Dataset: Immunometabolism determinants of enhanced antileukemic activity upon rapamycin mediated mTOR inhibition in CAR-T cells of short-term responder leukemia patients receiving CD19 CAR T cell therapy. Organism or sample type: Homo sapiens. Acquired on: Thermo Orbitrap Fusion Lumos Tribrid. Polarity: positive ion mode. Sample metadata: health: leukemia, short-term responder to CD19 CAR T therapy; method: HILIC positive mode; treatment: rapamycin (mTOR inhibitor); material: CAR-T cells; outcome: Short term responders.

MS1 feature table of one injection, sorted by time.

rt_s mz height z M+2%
53 180.1019 1.5e5 - -
53 253.0206 1.1e6 - -
53 254.0179 3.3e5 - -
53 108.0808 1.7e5 - -
53 126.9720 1.4e5 - -
53 181.1700 1.3e5 - -
54 146.9731 1.2e5 - -
54 81.0447 7.1e5 - -
54 144.9756 2.4e5 - -
56 153.1386 1.2e5 - -
57 492.3235 1.1e6 1 -
57 419.2347 4.3e5 1 -
57 870.7519 3.4e5 1 -
57 363.1719 2.4e5 - -
57 894.7530 2.1e5 1 -
57 898.7836 1.2e6 1 -
57 874.7829 6.1e5 1 -
57 896.7682 5.6e5 1 -
57 872.7680 5.4e5 1 -
57 846.7513 2.5e5 1 -
57 220.1697 1.8e5 - -
57 601.5190 1.3e5 - -
58 848.7683 5.4e5 1 -
58 822.7533 3.1e5 - -
58 151.0965 3.1e5 - -
58 549.4872 2.9e5 - -
58 820.7378 2.0e5 - -
58 181.0334 1.6e5 - -
58 579.5343 1.3e6 1 -
58 642.6031 1.3e6 1 -
58 621.5450 1.2e6 1 -
58 850.2500 8.0e5 1 57
58 665.6074 7.9e5 1 -
58 123.9643 7.1e5 - -
58 105.9535 7.0e5 - -
58 721.5067 6.6e5 1 -
58 684.2026 5.3e5 1 -
58 683.6156 4.2e5 - -
58 714.6241 3.7e5 - -
58 162.0086 3.5e5 - -
